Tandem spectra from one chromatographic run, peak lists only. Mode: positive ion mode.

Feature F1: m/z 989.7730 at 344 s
131.0820,56
140.0707,55
243.1404,100
325.0689,66
618.4235,63
834.2772,49
877.5636,77
959.5617,72
972.4630,45
972.5560,49

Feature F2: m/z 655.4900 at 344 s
399.1918,51
456.3235,21
541.2646,37
590.4514,22
625.2825,30
625.3109,33
636.3967,100
637.4160,27
641.3187,22
655.4938,33

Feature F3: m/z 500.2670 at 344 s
323.1250,27
351.1235,31
357.2040,100
358.2063,31
383.1504,37
388.1743,33
442.3463,25
443.2553,95
452.1659,39
500.2624,21

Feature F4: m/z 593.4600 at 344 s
140.1094,44
182.1187,57
275.1716,30
281.1184,30
319.2002,65
320.2073,40
412.2518,33
484.2811,41
562.3288,100
563.3242,27

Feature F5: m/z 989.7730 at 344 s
168.1064,77
268.1904,67
423.3308,72
528.1813,61
637.3099,96
760.3979,69
817.4214,69
891.2448,71
958.3801,100
973.4797,59

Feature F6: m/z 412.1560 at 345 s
128.1061,16
174.1110,20
324.3615,13
352.3567,36
353.1414,14
368.3515,100
369.3509,18
382.3686,28
394.3643,27
396.3479,13

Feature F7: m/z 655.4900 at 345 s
393.1413,45
541.2644,67
544.4566,55
590.4402,65
591.4413,48
625.3098,70
636.3978,60
637.4095,100
638.4059,49
639.3806,49

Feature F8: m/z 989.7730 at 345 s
131.0810,42
192.0990,51
390.2816,57
474.1998,79
500.1906,48
533.1992,54
617.4131,62
667.2985,49
673.2025,100
725.4494,45

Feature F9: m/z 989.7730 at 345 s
255.0835,50
276.0815,47
343.2610,65
354.4170,38
355.2003,37
373.2094,38
768.5153,47
859.5848,52
877.5517,100
958.5624,51

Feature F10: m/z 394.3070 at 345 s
237.1009,30
251.1182,58
265.0960,34
279.1131,89
330.3135,38
348.3250,63
350.1854,49
364.3194,54
376.3198,100
377.3237,33

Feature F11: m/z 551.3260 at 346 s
95.0489,38
140.1077,41
166.0863,60
276.1599,42
435.1429,38
438.2295,43
458.3079,100
465.2093,44
533.3045,55
534.2867,57

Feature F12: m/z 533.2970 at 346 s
247.1795,100
300.1575,27
394.1661,35
396.2167,33
437.2175,26
438.2278,36
443.3253,29
464.2086,49
503.3486,40
517.3623,26

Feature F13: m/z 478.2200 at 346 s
243.1000,59
244.1018,13
257.1170,75
298.1581,19
312.1715,23
366.0966,23
380.1136,23
422.1599,17
423.1685,19
478.2228,100

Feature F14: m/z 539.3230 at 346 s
123.1170,5
283.2632,16
340.3212,100
341.3240,21

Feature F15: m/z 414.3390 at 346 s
229.1630,37
316.0571,45
368.3524,53
372.1963,39
382.1995,38
390.2112,100
395.3362,48
396.1395,40
396.2200,52
399.1497,41

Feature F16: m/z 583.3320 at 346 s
262.1083,93
288.1181,80
304.1954,55
318.1310,62
412.2236,55
414.2285,56
428.1682,100
539.3154,53
566.2936,51
567.3154,55

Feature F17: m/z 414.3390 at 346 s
310.1322,100
310.1474,71
368.3508,99
383.0973,65
390.2055,65
396.2076,65
397.2086,89
398.2014,68
400.1875,79
400.3228,66

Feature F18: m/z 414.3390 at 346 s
174.1200,58
287.0853,74
299.1316,62
303.1012,47
328.1545,93
362.2077,71
368.3419,49
390.2048,79
396.1398,100
398.2332,75

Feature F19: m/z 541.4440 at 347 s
123.1172,6
283.2634,19
284.2664,5
340.3216,100
341.3249,33

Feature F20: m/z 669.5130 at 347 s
438.2278,57
494.2345,42
554.2871,35
605.3282,30
637.2963,55
651.4707,41
652.4807,100
653.4875,32
654.3197,31
654.4208,32

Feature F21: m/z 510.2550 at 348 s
422.1570,38
423.1734,12
424.1726,37
425.1778,8
439.1559,14
440.1699,53
441.1757,12
486.3421,19
492.2370,24
510.2498,100

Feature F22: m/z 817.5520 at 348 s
184.0739,30
296.2584,27
314.2656,41
342.2578,30
360.2749,73
361.2805,28
389.1763,100
682.4088,41
757.4351,64
801.4839,31

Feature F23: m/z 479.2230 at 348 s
144.1020,56
200.1279,10
243.1012,100
244.1042,19
298.1525,27
366.0944,31
422.1641,13
423.1646,17
436.3781,31
479.2212,44

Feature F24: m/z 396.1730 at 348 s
164.0717,25
210.0927,19
237.0993,25
251.1163,18
265.1000,29
283.1817,25
378.1364,43
379.2364,100
380.2503,20
382.1632,23

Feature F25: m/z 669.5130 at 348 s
135.0464,69
208.0608,64
293.2061,70
400.2664,89
511.2481,96
638.2953,76
652.3557,71
652.4436,100
652.4742,91
653.4372,67

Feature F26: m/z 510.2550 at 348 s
416.2076,50
422.1520,40
423.1643,42
424.1731,100
440.1675,99
440.1838,50
486.3373,44
492.2402,51
492.2836,82
494.2885,50

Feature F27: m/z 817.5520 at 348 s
358.2309,45
360.2750,100
389.1803,71
557.3226,59
682.4030,94
700.4100,63
714.1838,53
799.5769,37
801.4713,36
817.5594,90

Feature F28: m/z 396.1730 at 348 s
145.1013,59
279.1213,78
283.1769,95
338.3069,51
378.1313,91
379.1404,61
379.2340,49
382.1633,60
388.1275,49
396.1707,100

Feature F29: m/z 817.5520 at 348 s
184.0695,85
351.0954,49
389.1794,75
586.3464,45
659.3152,53
682.4085,100
683.4017,43
786.3852,48
799.4917,50
800.3867,79

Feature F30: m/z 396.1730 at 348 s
195.0538,72
251.1144,100
271.1526,50
275.0945,66
279.1150,62
286.1573,73
338.3044,64
368.1508,44
380.1803,56
382.1653,86

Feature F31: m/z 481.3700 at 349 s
144.1021,24
145.1055,2
162.1125,3
200.1280,3
393.3000,4
394.3029,1
436.3788,8
437.3819,3
481.3722,100

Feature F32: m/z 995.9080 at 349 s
236.1493,9
480.3685,26
481.3717,8
498.3800,100
499.3823,30
500.3846,5

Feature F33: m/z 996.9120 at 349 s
236.1493,13
480.3684,28
481.3710,10
498.3796,100
499.3820,38
500.3847,7

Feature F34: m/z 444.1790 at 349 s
195.0557,100
196.0605,22
247.1818,30
251.1193,52
279.1083,87
279.1212,29
334.1901,19
401.9915,31
411.3082,44
444.1792,16

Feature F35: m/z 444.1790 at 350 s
163.0939,25
195.0521,22
251.1132,46
252.1247,19
279.1164,100
343.1198,22
380.3539,19
413.1931,17
415.3391,30
431.8059,19

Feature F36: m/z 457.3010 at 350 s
156.0989,12
273.1561,4
291.1697,12
324.1426,5
410.3200,6
428.3458,6
429.3167,11
429.3336,8
439.2975,6
457.3050,100

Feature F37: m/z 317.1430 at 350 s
177.0938,16
193.0484,15
224.1030,13
235.0111,28
235.0234,100
237.0350,16
263.1414,15
271.1787,57
276.1576,16
277.2061,16

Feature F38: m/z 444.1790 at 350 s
233.1647,100
251.1142,51
279.1181,38
284.1514,26
358.2475,20
369.2968,32
380.3537,20
398.3682,22
429.3008,28
444.1838,55

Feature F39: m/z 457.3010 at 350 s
275.1757,3
276.1478,3
291.1675,10
338.1134,3
428.3344,3
429.3090,17
430.3133,6
442.1532,3
442.2968,4
457.3055,100

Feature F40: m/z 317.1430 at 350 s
112.9892,6
207.0278,8
235.0223,100
236.0263,8
261.1366,4
302.1974,5

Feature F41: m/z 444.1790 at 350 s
140.1078,19
168.1020,18
195.0543,36
233.1670,100
279.1143,23
385.2806,20
426.2560,32
429.1320,17
429.3033,51
436.8836,23

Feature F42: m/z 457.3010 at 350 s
184.1322,2
272.1473,2
275.1772,3
277.1548,6
291.1691,10
292.1697,3
318.2594,2
429.3095,18
430.3148,7
457.3041,100

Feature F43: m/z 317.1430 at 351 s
151.0392,4
207.0278,5
234.1480,4
235.0230,100
236.0261,7
271.1757,5
291.0484,5

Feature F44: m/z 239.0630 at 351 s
169.0757,4
195.0909,5
196.0992,12
206.0837,72
207.0854,11
210.1139,6
220.0981,5
221.1072,100
222.1100,15

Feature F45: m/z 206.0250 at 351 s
164.0612,100
192.0906,77

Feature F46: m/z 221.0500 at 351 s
168.0703,4
181.0903,4
206.0830,100
207.0901,15
208.1232,5
219.0877,7

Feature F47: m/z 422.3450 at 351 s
332.3304,7
344.3321,12
362.3437,17
378.3349,8
392.3510,33
393.3550,12
404.3505,100
405.2747,10
405.3564,28
408.3425,17

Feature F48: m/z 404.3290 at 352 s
124.1116,9
170.1163,13
200.1260,16
222.1459,6
334.3541,6
344.3324,22
362.3412,34
378.3368,62
386.1386,7
390.3368,100

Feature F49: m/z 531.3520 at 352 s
387.2128,54
388.2167,20
413.1610,24
416.2079,25
441.3087,23
457.3066,39
458.3114,11
512.2654,100
513.2654,50
516.2758,17

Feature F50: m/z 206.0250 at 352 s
140.0506,31
164.0619,58
166.0636,36
166.0837,30
167.0598,100
167.0743,33
182.0985,40
191.0824,50
192.0910,61
193.0963,36

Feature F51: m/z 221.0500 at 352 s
165.0703,59
181.0771,37
193.1023,31
194.0875,25
196.1122,49
206.0823,100
206.1083,71
207.0798,44
207.0997,39
207.1201,29

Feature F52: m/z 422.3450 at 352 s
225.1271,22
283.2621,54
300.2891,23
335.1996,18
362.3390,23
392.3523,29
404.3484,100
405.2776,47
405.3521,24
408.3437,26

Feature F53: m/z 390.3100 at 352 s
149.1298,39
184.1323,36
286.1298,38
291.1710,23
315.2043,32
322.0774,49
329.2254,24
344.3314,100
345.3387,31
349.1448,37

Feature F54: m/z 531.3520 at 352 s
413.1588,28
414.1632,13
416.2054,28
438.2322,17
441.3121,19
457.3063,29
512.2661,100
513.2696,54
516.2780,19
531.3518,47

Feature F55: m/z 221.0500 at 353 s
160.0848,38
180.0973,66
181.0956,48
195.1153,52
203.0331,49
205.1012,35
206.0802,100
206.1057,79
207.1174,55
210.1031,48

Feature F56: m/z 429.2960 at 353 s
177.1010,13
247.1797,100
248.1832,21
338.3064,24
350.3035,23
368.3148,66
369.3181,21
410.3242,23
411.2993,66
412.3009,18

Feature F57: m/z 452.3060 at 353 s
313.2727,100
328.1887,53
375.2688,34
392.2960,38
396.3117,68
410.3286,31
412.3513,32
420.2854,43
435.2950,50
436.3018,76

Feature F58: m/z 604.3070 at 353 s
128.1065,20
370.0894,25
388.1045,65
426.1566,44
444.1656,100
445.1674,23
458.1824,38
540.2153,20
554.2357,21
572.2502,21

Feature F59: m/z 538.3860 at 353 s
236.1478,14
260.1427,22
260.1573,18
278.1596,100
340.3210,37
341.3218,12
478.3518,12
492.3242,13
520.3231,47
521.3287,18

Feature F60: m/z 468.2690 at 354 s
144.1021,24
326.2223,39
327.2272,9
339.1956,100
340.1980,24
365.1772,6
408.0700,9
424.3773,7
439.0921,12
440.0972,7

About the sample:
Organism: Lecanicillium psalliotae
Mass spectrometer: Xevo TQ MS
Study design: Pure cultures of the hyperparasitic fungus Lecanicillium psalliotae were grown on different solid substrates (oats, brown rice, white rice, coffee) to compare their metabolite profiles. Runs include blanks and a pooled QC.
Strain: H35
Medium: brown rice
Study: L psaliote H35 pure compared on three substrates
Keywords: Hyperparasite fungi
